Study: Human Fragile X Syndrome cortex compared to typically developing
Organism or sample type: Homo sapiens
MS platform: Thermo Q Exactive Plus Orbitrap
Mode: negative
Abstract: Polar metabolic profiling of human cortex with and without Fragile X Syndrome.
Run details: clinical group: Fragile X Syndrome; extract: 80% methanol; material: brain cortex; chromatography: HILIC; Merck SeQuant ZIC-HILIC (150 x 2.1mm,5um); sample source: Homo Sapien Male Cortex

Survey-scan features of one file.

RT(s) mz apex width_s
275 112.046 2.9e4 10
277 155.001 7.2e4 20
277 226.073 2.9e4 7
278 191.093 4.0e4 14
278 112.054 3.5e4 14
279 165.066 4.0e4 14
279 219.101 3.7e4 43
282 142.050 1.6e5 37
282 113.047 6.7e4 24
282 355.046 3.6e4 13
282 155.107 3.1e4 50
282 180.033 3.1e4 9
282 100.984 3.0e4 27
284 470.159 5.7e4 12
284 96.008 4.6e4 19
284 169.061 3.8e4 30
284 126.055 2.9e4 30
285 90.008 2.4e5 23
285 461.189 9.1e4 23
285 119.024 6.7e4 33
285 228.089 6.4e4 5
285 204.088 5.7e4 9
285 174.066 5.6e4 19
285 231.098 5.5e4 35
285 89.013 4.9e4 19
285 165.018 4.6e4 179
285 135.066 4.5e4 14
285 140.071 4.3e4 89
285 242.104 4.1e4 16
285 203.001 3.9e4 16
285 241.084 3.7e4 9
285 164.077 3.6e4 10
285 227.105 3.5e4 6
285 140.045 3.3e4 10
285 158.035 3.2e4 6
285 178.061 3.2e4 12
285 244.084 2.9e4 4
287 130.050 3.0e5 35
287 144.066 1.3e5 37
287 148.006 9.2e4 23
287 305.037 6.9e4 17
287 139.006 4.4e4 43
288 433.104 2.5e5 28
288 188.093 3.4e4 14
288 213.143 3.3e4 9
288 191.049 2.9e4 7
290 91.029 3.1e5 27
290 147.044 3.1e5 19
290 136.051 1.9e5 24
290 146.045 1.6e5 43
290 133.051 1.5e5 23
290 216.088 1.1e5 37
290 112.039 7.8e4 37
290 99.019 6.3e4 13
290 280.042 6.1e4 20
290 184.062 5.2e4 14
290 173.008 4.0e4 26
290 392.078 3.5e4 17
290 120.019 3.3e4 6
290 138.030 3.0e4 6
290 146.054 3.0e4 6
291 265.044 2.2e5 21
291 190.017 1.9e5 23
291 431.179 1.4e5 22
291 454.150 6.7e4 19
291 94.029 4.4e4 24
291 281.019 3.9e4 17
291 111.015 3.6e4 7
291 127.075 3.6e4 22
291 418.166 3.5e4 23
291 531.096 3.2e4 14
291 386.121 3.2e4 23
292 110.024 9.5e4 24
292 509.114 6.7e4 14
292 191.075 5.9e4 24
292 569.254 5.9e4 24
292 112.016 4.8e4 17
292 164.082 4.3e4 12
292 188.986 3.9e4 16
292 430.123 3.8e4 12
292 131.070 3.3e4 12
293 434.088 8.3e4 17
293 434.142 6.2e4 18
294 281.036 1.8e5 19
294 129.091 1.6e5 140
294 235.076 1.3e5 40
294 481.194 9.2e4 26
294 198.113 5.0e4 19
294 144.029 4.5e4 27
294 460.158 3.5e4 25
294 509.218 3.1e4 26
295 494.122 1.4e5 19
295 156.066 1.1e5 34
295 135.044 9.3e4 23
295 200.056 7.2e4 26
295 163.039 5.2e4 19
295 137.060 3.8e4 22
295 96.968 3.3e4 40
296 488.136 8.6e4 14
296 413.168 4.5e4 24
297 425.121 2.5e5 16
297 329.021 1.3e5 16
297 196.028 1.2e5 20
297 84.008 6.1e4 27
297 124.039 4.4e4 26
297 153.030 3.6e4 12
297 583.270 3.0e4 27
298 417.163 2.0e5 20
298 555.239 5.9e4 26
298 189.003 3.9e4 27
298 152.034 3.9e4 20
298 135.024 3.8e4 6
298 127.050 3.2e4 6
298 123.901 3.1e4 42
298 525.184 1.1e5 21
298 322.092 4.7e4 12
300 121.028 2.7e5 20
300 148.051 2.5e5 16
300 115.075 2.3e5 60
300 245.078 2.0e5 17
300 167.034 8.7e4 19
300 117.018 7.9e4 84
300 113.034 5.7e4 29
300 304.152 5.3e4 56
300 423.065 4.9e4 12
300 162.957 4.0e4 66
300 447.174 3.1e5 20
300 401.083 2.1e5 13
300 279.068 4.1e4 11
301 197.005 5.3e4 24
301 479.146 4.3e4 20
301 174.040 3.7e4 20
301 186.114 3.1e4 7
302 135.025 1.0e5 7
302 425.014 1.0e5 24
302 448.177 6.5e4 20
302 229.052 4.9e4 13
302 153.991 4.7e4 27
302 337.016 4.4e4 29
302 497.135 3.5e4 14
302 90.970 3.5e4 42
304 340.083 2.3e5 11
304 201.057 1.8e5 20
304 88.996 1.1e5 7
304 404.131 9.7e4 22
304 495.174 5.9e4 17
304 200.093 4.3e4 9
304 90.029 4.3e4 6
304 212.094 4.2e4 13
304 185.117 4.1e4 35
304 182.988 3.4e4 30
304 166.065 3.3e4 13
304 372.105 3.1e4 25
304 74.991 3.0e4 26
304 136.996 3.0e4 16
304 488.200 4.7e4 19
305 437.068 1.6e5 13
305 134.071 6.3e4 6
305 315.168 5.5e4 63
305 133.040 5.3e4 6
305 97.039 5.1e4 7
305 254.134 4.2e4 42
305 559.104 3.9e4 13
305 436.071 3.5e4 16
305 387.122 3.3e4 11
307 71.012 1.8e5 9
307 135.025 1.5e5 7
307 135.045 5.5e4 6
307 164.115 4.8e4 16
307 333.094 4.6e4 13
308 274.141 1.0e5 63
308 343.095 1.0e5 13
308 154.050 1.0e5 24
308 379.132 4.9e4 26
308 174.096 4.3e4 40
308 473.055 4.2e4 22
308 217.052 4.1e4 10
310 129.018 1.5e5 65
310 89.050 1.1e5 13
310 219.044 7.9e4 27
310 245.133 7.0e4 23
310 361.124 6.8e4 20
310 200.061 6.0e4 17
310 206.049 5.7e4 33
310 141.091 4.6e4 50
310 131.070 4.4e4 7
310 353.146 4.2e4 15
310 504.140 3.9e4 20
310 96.968 3.9e4 14
310 318.082 3.1e4 20
311 143.107 2.7e5 413
311 89.031 2.1e5 9
311 135.034 1.7e5 10
311 276.102 1.3e5 27
311 281.126 1.1e5 26
311 134.979 6.3e4 19
311 467.047 6.1e4 14
311 89.007 4.6e4 17
311 89.038 4.5e4 7
311 146.060 4.4e4 11
311 97.149 4.3e4 10
311 135.944 4.2e4 20
311 331.008 4.1e4 24
311 220.008 4.1e4 6
311 191.049 3.4e4 11
311 342.098 3.0e4 13
311 186.114 2.9e4 7
312 250.039 3.2e5 27
312 71.012 3.1e5 6
312 251.104 2.8e5 24
312 309.026 1.9e5 18
312 89.015 1.5e5 9
312 116.034 9.0e4 36
312 93.027 6.7e4 11
312 134.046 5.9e4 7
312 609.094 5.5e4 13
312 213.186 5.5e4 189
312 189.131 5.1e4 88
312 129.102 4.1e4 36
312 77.968 3.8e4 27
312 294.049 3.7e4 16
312 231.099 3.6e4 7
312 174.066 3.5e4 10
312 199.133 3.3e4 10
312 186.958 3.2e4 7
312 226.073 3.1e4 4
314 451.073 2.3e5 15
314 346.119 1.6e5 20
314 187.032 1.4e5 13
314 301.121 1.2e5 31
314 258.079 1.1e5 23
314 172.986 1.1e5 27
314 223.028 8.3e4 17
314 89.033 7.0e4 7
314 311.026 6.5e4 17
314 263.023 6.1e4 14
314 318.131 5.5e4 18
314 117.035 5.2e4 20
314 232.028 4.5e4 6
314 231.068 4.3e4 10
314 345.178 4.1e4 62
314 134.022 3.8e4 7
314 348.057 3.6e4 24
314 151.039 3.6e4 10
314 445.056 3.0e4 16
315 190.050 5.9e4 18
315 144.044 5.5e4 6
315 301.152 4.1e4 34
315 92.049 3.9e4 10
315 331.162 3.7e4 59
315 93.016 3.6e4 30
315 365.099 3.1e4 9
317 122.035 1.4e5 6
317 344.183 8.3e4 56
317 93.008 7.2e4 7
317 133.040 6.9e4 9
317 135.045 6.4e4 9
317 158.016 6.1e4 17
317 204.087 5.7e4 24
317 252.107 5.3e4 19
317 187.124 5.1e4 7
317 229.083 5.1e4 11
317 72.992 4.9e4 14
317 234.956 4.9e4 11
317 92.031 4.3e4 10
317 223.073 4.2e4 6
317 247.045 4.1e4 20
317 290.115 4.0e4 19
317 310.030 3.3e4 17
318 329.037 2.8e5 13
318 226.083 2.3e5 24
318 135.036 2.2e5 11
318 213.008 1.2e5 16
318 187.061 6.7e4 10
318 175.010 5.8e4 20
318 328.040 5.8e4 14
318 292.094 5.3e4 27
318 293.126 4.0e4 24
318 309.120 3.8e4 17
318 251.043 3.8e4 16
318 316.982 3.5e4 14
318 237.005 3.1e4 16
318 288.095 3.0e4 14
318 315.034 1.6e5 26
318 375.103 8.9e4 14
318 326.082 5.9e4 31
320 226.968 7.0e4 18
320 185.118 5.2e4 11
320 197.045 4.1e4 13
320 347.123 3.6e4 16
320 336.899 3.6e4 23
320 230.105 3.6e4 7
320 424.134 2.9e4 14
321 271.975 1.7e5 23
321 237.088 1.4e5 33
321 114.023 1.2e5 14
321 289.986 9.9e4 20
321 89.008 9.3e4 11
321 348.953 8.3e4 20
321 925.718 5.1e4 14
321 254.990 5.1e4 4
321 151.039 4.6e4 7
321 135.042 4.4e4 7
321 317.126 4.4e4 39
322 115.075 2.6e5 36
322 172.957 1.5e5 21
322 306.058 1.3e5 4
322 154.946 8.5e4 26
322 180.052 7.9e4 9
322 258.921 6.4e4 16
322 583.115 5.7e4 11
322 167.057 5.4e4 98
322 320.044 4.8e4 4
322 300.125 4.8e4 23
322 232.925 4.5e4 6
322 263.062 4.1e4 4
322 242.220 3.2e4 161
322 300.040 3.0e4 4
322 309.017 2.9e4 4
323 288.108 2.9e4 14
324 197.005 6.4e4 11
324 262.087 5.0e4 26
324 238.091 3.3e4 10
324 233.191 3.1e4 13
324 352.990 3.0e4 26
324 252.965 4.7e4 24
325 287.990 2.2e5 22
325 286.056 1.5e5 10
325 192.001 1.3e5 14
325 73.028 1.0e5 99
325 264.074 6.8e4 5
325 366.963 6.2e4 13
325 315.101 6.0e4 18
325 175.115 5.2e4 20
325 244.094 5.0e4 11
325 441.068 4.3e4 11
325 223.009 3.8e4 10
325 262.070 3.4e4 17
325 269.116 3.0e4 6
325 338.136 3.0e4 4
325 224.093 2.9e4 6
327 187.033 2.7e5 10
327 425.094 2.6e5 11
327 272.973 1.4e5 19
327 186.958 7.0e4 16
327 290.983 6.5e4 22
327 112.984 6.4e4 199
327 211.008 5.0e4 21
328 261.066 3.2e5 24
328 205.065 8.9e4 33
328 245.047 8.3e4 15
328 272.980 5.1e4 21
328 279.060 4.8e4 13
328 298.990 4.7e4 7
328 471.185 4.2e4 13
328 289.038 3.6e4 21
328 232.087 3.2e4 9
328 402.134 3.1e4 20
328 461.079 8.2e4 13
328 447.076 4.3e4 11
330 120.055 2.3e5 9
330 148.051 2.2e5 7
330 364.095 1.3e5 12
330 147.067 1.2e5 7
330 233.084 1.0e5 11
330 247.093 8.8e4 25
330 213.078 8.1e4 59
330 368.108 4.0e4 11
330 239.065 3.5e4 11
330 255.100 3.4e4 11
331 131.035 3.1e5 6
331 171.067 3.0e5 10
331 90.008 2.5e5 119
331 91.029 2.3e5 9
331 133.051 2.2e5 6
331 159.067 2.2e5 9
331 88.996 2.1e5 4
331 163.062 2.0e5 6
331 130.040 1.9e5 10
331 186.078 1.6e5 10
331 172.061 1.5e5 13
331 82.040 1.4e5 7
331 81.045 1.4e5 10
331 146.071 1.0e5 10
331 372.105 7.9e4 13
331 366.095 6.1e4 13
331 154.061 5.9e4 31
331 225.089 5.8e4 6
331 189.131 5.2e4 11
331 74.991 4.5e4 37
331 168.049 4.3e4 82
331 201.113 4.2e4 27
331 239.105 4.1e4 6
331 243.100 3.9e4 6
331 322.041 3.6e4 11
331 135.044 3.4e4 6
332 196.072 2.8e5 30
332 208.072 2.5e5 23
332 184.097 1.9e5 23
332 217.052 1.8e5 13
